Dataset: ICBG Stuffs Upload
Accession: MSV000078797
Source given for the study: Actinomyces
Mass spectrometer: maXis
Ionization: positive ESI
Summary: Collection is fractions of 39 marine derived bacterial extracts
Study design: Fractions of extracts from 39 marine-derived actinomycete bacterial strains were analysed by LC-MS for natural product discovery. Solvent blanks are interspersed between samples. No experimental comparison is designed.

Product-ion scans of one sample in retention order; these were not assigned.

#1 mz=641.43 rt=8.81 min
```
641.43 [100]
641.58 [37]
175.34 [37]
371.16 [31]
301.10 [27]
556.51 [26]
138.05 [24]
107.96 [23]
147.09 [23]
177.09 [23]
```

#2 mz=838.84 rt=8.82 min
```
226.95 [100]
158.96 [33]
362.92 [20]
430.91 [11]
708.48 [9]
228.96 [9]
298.92 [9]
749.46 [8]
187.08 [7]
132.20 [7]
```

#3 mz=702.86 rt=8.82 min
```
226.95 [100]
158.96 [72]
90.97 [14]
148.44 [13]
227.95 [13]
352.68 [13]
700.62 [13]
229.00 [12]
699.44 [12]
490.92 [12]
```

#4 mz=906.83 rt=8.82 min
```
226.95 [100]
430.91 [32]
158.97 [28]
362.93 [25]
217.11 [14]
294.96 [14]
54.52 [13]
175.71 [13]
175.95 [13]
733.07 [12]
```

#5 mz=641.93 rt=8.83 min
```
641.94 [100]
641.59 [48]
640.43 [47]
641.67 [44]
283.26 [41]
372.17 [41]
193.08 [35]
638.08 [34]
641.99 [31]
597.37 [31]
```

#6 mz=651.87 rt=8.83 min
```
158.96 [100]
226.95 [98]
628.42 [49]
649.46 [46]
144.92 [40]
76.47 [38]
112.74 [38]
229.10 [38]
53.97 [37]
533.30 [36]
```

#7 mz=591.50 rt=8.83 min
```
591.50 [100]
591.38 [40]
320.21 [34]
589.42 [34]
99.17 [32]
419.29 [32]
129.98 [32]
252.87 [30]
249.93 [30]
462.83 [29]
```

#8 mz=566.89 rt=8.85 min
```
158.96 [100]
226.95 [91]
564.39 [37]
109.65 [34]
296.78 [34]
533.38 [30]
90.97 [29]
565.35 [27]
379.27 [26]
270.08 [25]
```

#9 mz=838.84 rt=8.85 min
```
226.95 [100]
158.96 [61]
362.93 [23]
430.91 [16]
123.35 [12]
294.95 [12]
203.03 [12]
246.94 [12]
430.21 [12]
363.97 [12]
```

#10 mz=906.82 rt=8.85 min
```
226.95 [100]
158.96 [89]
362.92 [63]
294.93 [31]
430.91 [29]
138.81 [28]
748.47 [26]
101.10 [26]
849.48 [24]
207.09 [24]
```

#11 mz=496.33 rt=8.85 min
```
158.96 [100]
496.33 [37]
226.95 [35]
113.83 [26]
485.76 [25]
283.97 [21]
176.98 [20]
182.90 [20]
192.15 [20]
494.56 [19]
```

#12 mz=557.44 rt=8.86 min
```
557.44 [100]
162.94 [44]
557.49 [35]
230.93 [31]
285.11 [31]
353.19 [29]
554.37 [29]
159.99 [28]
334.86 [27]
555.39 [27]
```

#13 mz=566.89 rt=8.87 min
```
158.96 [100]
226.95 [52]
563.86 [35]
565.36 [28]
435.27 [27]
545.38 [25]
428.98 [25]
159.97 [24]
156.98 [23]
109.94 [22]
```

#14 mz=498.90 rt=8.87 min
```
158.96 [100]
497.34 [38]
496.32 [29]
226.95 [25]
159.97 [24]
365.78 [24]
48.59 [23]
184.89 [23]
433.24 [23]
52.19 [22]
```

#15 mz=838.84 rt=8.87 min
```
226.95 [100]
158.96 [47]
362.92 [43]
430.91 [36]
294.94 [24]
200.06 [18]
498.91 [18]
227.95 [18]
106.76 [14]
809.35 [14]
```

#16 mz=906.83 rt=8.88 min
```
226.95 [100]
362.92 [62]
430.91 [43]
158.96 [22]
311.29 [18]
294.94 [16]
876.66 [15]
90.97 [14]
357.94 [14]
486.38 [13]
```

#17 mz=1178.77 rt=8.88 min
```
226.95 [100]
430.91 [48]
566.87 [42]
634.90 [35]
702.87 [30]
459.87 [25]
498.90 [24]
362.92 [24]
1178.69 [24]
591.52 [21]
```

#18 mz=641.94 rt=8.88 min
```
641.93 [100]
641.54 [59]
284.26 [52]
641.59 [42]
197.12 [40]
123.08 [37]
597.41 [37]
370.88 [36]
318.13 [35]
371.16 [35]
```

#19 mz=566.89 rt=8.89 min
```
158.96 [100]
226.95 [61]
95.65 [24]
94.48 [22]
158.99 [22]
362.93 [22]
211.08 [21]
564.41 [20]
450.38 [20]
563.38 [20]
```

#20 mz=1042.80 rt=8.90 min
```
226.95 [100]
158.96 [45]
430.91 [41]
498.90 [38]
362.93 [23]
214.23 [21]
227.95 [20]
189.10 [19]
271.02 [18]
189.42 [18]
```

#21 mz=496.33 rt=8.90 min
```
158.96 [100]
226.95 [39]
93.41 [23]
128.73 [22]
164.95 [19]
131.46 [19]
493.31 [19]
496.32 [17]
109.10 [17]
263.17 [17]
```

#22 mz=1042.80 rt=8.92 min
```
226.95 [100]
158.96 [44]
430.91 [28]
228.96 [23]
498.91 [19]
1042.67 [18]
619.42 [17]
310.07 [15]
227.96 [14]
362.93 [14]
```

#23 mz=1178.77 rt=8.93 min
```
226.95 [100]
158.96 [41]
430.92 [34]
566.90 [33]
259.17 [33]
634.87 [33]
702.88 [29]
129.99 [25]
473.97 [24]
499.92 [24]
```

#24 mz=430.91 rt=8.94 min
```
158.97 [100]
90.97 [67]
184.89 [44]
252.90 [34]
364.38 [34]
315.17 [33]
89.22 [33]
284.26 [33]
311.29 [33]
142.06 [32]
```

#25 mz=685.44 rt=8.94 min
```
685.43 [100]
685.62 [20]
683.60 [14]
685.82 [13]
226.95 [12]
683.64 [12]
685.56 [12]
433.33 [11]
668.68 [11]
621.44 [11]
```

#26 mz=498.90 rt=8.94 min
```
158.96 [100]
226.95 [33]
497.39 [26]
162.94 [21]
174.12 [19]
389.17 [18]
221.11 [18]
435.91 [18]
496.34 [17]
298.92 [16]
```

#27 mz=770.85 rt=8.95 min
```
226.95 [100]
158.96 [44]
362.94 [26]
181.08 [14]
294.95 [14]
430.90 [13]
362.23 [10]
104.11 [10]
212.99 [10]
205.13 [10]
```

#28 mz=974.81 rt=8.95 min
```
226.95 [100]
362.92 [52]
183.40 [26]
498.90 [24]
430.91 [23]
67.98 [21]
503.39 [21]
760.80 [20]
294.94 [20]
301.11 [20]
```

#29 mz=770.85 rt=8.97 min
```
226.95 [100]
158.96 [52]
362.93 [22]
90.97 [18]
227.95 [18]
177.10 [14]
768.82 [14]
389.25 [14]
767.66 [14]
97.87 [13]
```

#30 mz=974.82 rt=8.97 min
```
226.95 [100]
430.91 [47]
362.93 [33]
158.97 [24]
227.96 [22]
498.89 [21]
363.93 [19]
228.97 [17]
237.27 [17]
948.63 [16]
```
